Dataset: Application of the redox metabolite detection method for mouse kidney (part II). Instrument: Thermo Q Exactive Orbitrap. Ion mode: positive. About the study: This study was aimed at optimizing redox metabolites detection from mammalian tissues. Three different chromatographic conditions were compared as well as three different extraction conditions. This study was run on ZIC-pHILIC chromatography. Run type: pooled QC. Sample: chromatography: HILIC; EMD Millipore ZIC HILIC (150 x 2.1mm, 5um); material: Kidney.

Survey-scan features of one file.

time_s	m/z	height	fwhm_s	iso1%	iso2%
120	703.575	3.8e7	35	43	10
120	449.347	4.0e6	17	-	-
120	583.324	1.6e6	13	38	-
120	78.174	1.1e6	36	-	-
120	689.559	9.8e5	12	-	-
120	621.303	9.6e5	13	43	-
122	502.293	3.0e6	15	26	-
122	811.666	1.4e6	45	51	-
122	538.387	1.2e6	13	42	-
123	568.340	1.3e7	13	31	-
123	428.373	9.5e6	15	23	4
123	448.342	7.7e6	15	-	-
123	526.293	5.5e6	15	30	-
123	454.389	3.3e6	12	31	-
123	546.355	3.2e6	16	28	-
123	191.164	2.1e6	10	-	-
123	125.014	2.0e6	9	-	-
123	480.308	1.8e6	15	26	-
123	450.358	1.7e6	15	34	-
123	552.403	1.5e6	16	27	-
123	331.205	1.3e6	9	-	-
123	478.293	1.0e6	16	-	-
123	446.326	9.7e5	13	31	-
123	550.387	9.6e5	13	-	-
125	524.371	8.9e7	16	29	5
125	522.356	2.3e7	16	32	-
125	426.357	1.7e7	13	25	-
125	424.342	1.2e7	15	25	-
125	544.340	1.0e7	15	32	-
125	482.324	3.9e6	17	28	-
125	452.373	2.5e6	13	32	-
125	510.355	2.5e6	16	34	-
125	566.382	1.2e6	15	-	-
125	228.196	1.2e6	10	-	-
126	520.340	3.4e7	15	29	-
126	400.342	2.9e7	17	25	4
126	580.361	1.5e6	13	-	-
126	455.296	1.4e6	13	-	-
126	113.060	1.3e6	16	-	-
126	542.323	1.1e6	17	-	-
126	472.342	1.1e6	17	37	-
127	813.684	1.5e6	65	-	-
127	508.376	1.4e6	12	-	-
127	252.078	1.1e6	12	-	-
127	236.149	1.1e6	6	-	-
129	496.339	1.8e8	18	26	4
129	482.360	8.1e6	18	28	-
129	238.110	7.6e6	16	-	-
129	398.326	5.0e6	18	30	-
129	518.322	2.4e6	18	35	-
129	396.310	1.3e6	16	-	-
129	184.073	1.1e6	19	-	-
130	372.311	4.4e6	18	28	-
130	454.293	3.2e6	16	-	-
130	494.324	2.1e6	15	31	-
130	241.093	1.9e6	15	-	-
132	238.099	1.6e9	15	14	32
132	239.097	7.1e6	15	-	-
132	220.088	3.1e6	16	17	37
132	115.054	1.6e6	12	-	-
132	239.089	1.4e6	15	-	-
132	116.062	9.6e5	12	-	-
133	125.015	1.9e7	18	8	30
133	179.062	6.7e6	18	-	-
133	181.059	2.3e6	18	-	-
133	371.327	1.2e6	9	-	-
133	128.062	9.4e5	13	-	-
135	238.076	2.0e6	12	-	-
135	237.998	1.7e6	10	-	-
135	370.295	1.4e6	16	-	-
135	368.279	1.1e6	10	-	-
136	74.096	1.6e7	13	-	-
136	238.119	2.5e6	15	-	-
136	235.090	1.6e6	15	-	-
136	163.031	1.2e6	18	-	-
138	207.057	2.3e7	15	12	32
138	344.279	2.1e6	12	-	-
139	224.083	2.4e8	12	13	31
139	135.101	4.0e6	6	14	-
139	343.295	3.7e6	12	-	-
139	400.115	1.8e6	10	-	-
142	304.248	1.0e6	9	-	-
144	254.094	3.1e7	18	16	32
144	74.096	1.8e7	13	-	-
144	253.100	4.7e6	10	-	-
144	251.085	2.1e6	10	-	-
144	218.066	1.7e6	7	-	-
144	218.138	1.1e6	7	-	-
144	152.128	1.1e6	9	-	-
144	241.179	9.7e5	6	-	-
145	188.074	6.5e6	7	-	-
145	230.138	2.1e6	7	-	-
145	619.164	2.1e6	18	49	-
145	316.248	1.9e6	10	26	-
147	430.126	7.6e6	7	19	28
147	174.112	2.1e6	6	-	-
147	223.052	1.7e6	13	17	33
147	226.143	1.4e6	6	-	-
148	416.110	2.7e7	6	20	28
148	239.066	1.7e7	6	8	-
148	461.168	3.2e6	6	23	25
148	192.159	2.7e6	7	-	-
148	231.170	1.7e6	7	-	-
148	216.123	1.7e6	6	-	-
148	172.097	1.6e6	6	-	-
148	206.081	1.6e6	6	-	-
148	131.049	1.6e6	6	-	-
148	124.087	1.0e6	6	-	-
148	256.175	9.6e5	6	-	-
149	288.217	3.2e6	6	14	-
149	287.232	1.6e6	7	-	-
149	285.063	9.8e5	13	-	-
152	295.120	1.0e6	16	-	-
154	240.078	4.7e7	16	12	31
154	226.099	1.1e6	15	-	-
155	237.105	1.0e7	18	-	-
155	195.123	8.9e6	13	9	-
155	195.057	1.2e6	15	17	31
158	221.110	3.5e8	19	12	5
158	222.109	2.0e6	18	-	-
160	114.091	9.9e5	75	-	-
161	167.081	2.1e6	13	-	-
164	194.081	1.4e6	19	11	-
167	238.063	4.2e6	19	-	-
167	240.060	1.3e6	21	15	-
172	170.045	5.6e6	18	7	-
173	151.096	9.4e6	12	7	-
174	251.123	5.4e6	21	9	-
174	188.055	4.5e6	22	7	-
174	168.123	4.0e6	13	7	-
179	260.185	4.0e6	21	-	-
179	316.211	3.7e6	22	17	-
179	430.126	2.7e6	34	-	-
179	206.066	1.3e6	15	9	-
179	180.065	1.0e6	19	9	-
183	432.123	9.4e5	32	-	-
185	123.055	7.6e7	4	2	-
185	144.982	3.2e6	15	5	45
186	102.055	1.2e6	13	-	-
186	155.081	1.1e6	18	-	-
186	366.212	1.1e6	19	16	-
189	74.096	1.3e7	12	-	-
189	123.050	1.2e6	6	-	-
192	144.982	1.9e6	7	-	-
194	123.055	2.6e8	13	7	-
194	124.052	2.0e6	13	6	-
194	205.064	1.1e6	18	-	-
197	148.043	8.7e6	16	7	5
197	153.066	6.0e6	18	-	-
202	250.093	1.5e7	16	11	1
202	246.170	5.7e6	19	12	-
202	144.982	1.4e6	102	-	-
204	233.092	1.1e6	18	-	-
205	427.117	1.9e6	20	22	4
205	451.265	1.1e6	18	24	-
210	474.009	9.3e6	13	18	12
210	226.143	1.6e6	28	17	-
211	445.978	2.9e7	20	16	12
211	450.933	3.2e6	15	15	12
211	466.907	1.9e6	10	14	18
216	185.092	9.9e6	9	-	-
217	413.138	1.1e6	29	22	-
217	239.175	9.6e5	22	15	-
223	265.121	9.4e5	29	13	-
227	113.071	1.6e6	12	6	-
232	232.154	2.8e7	22	12	1
233	113.071	1.3e6	9	-	-
234	257.076	6.1e6	25	12	1
234	150.112	1.3e6	17	7	-
236	414.006	2.0e8	25	17	8
236	442.037	5.1e6	25	16	7
236	809.978	5.0e6	22	36	22
245	190.107	1.3e6	33	-	-
247	418.961	1.0e7	41	15	8
247	814.934	6.5e6	44	36	23
247	434.935	3.5e6	45	16	14
249	172.097	2.3e6	23	10	-
249	189.123	1.4e6	26	10	-
249	210.043	1.2e6	17	7	-
250	268.104	6.1e7	19	10	1
250	191.048	1.6e7	17	7	5
253	134.027	6.7e6	17	5	6
253	180.087	3.4e6	31	6	-
255	275.015	3.6e6	22	9	8
255	217.118	1.8e6	23	11	-
259	257.113	3.4e6	20	11	-
262	220.118	2.8e7	23	9	1
264	171.076	1.0e6	29	-	-
266	139.050	1.7e6	18	8	-
271	136.062	2.9e7	21	6	-
271	176.092	1.9e6	25	7	-
271	334.113	1.4e6	21	16	-
272	289.055	1.5e6	21	11	-
280	166.086	1.0e7	7	-	-
280	158.118	2.1e6	6	-	-
284	114.066	2.1e7	19	5	-
286	218.139	2.0e7	21	11	1
286	166.073	9.8e5	21	9	-
287	416.111	2.8e6	26	19	31
288	226.082	9.7e5	21	-	-
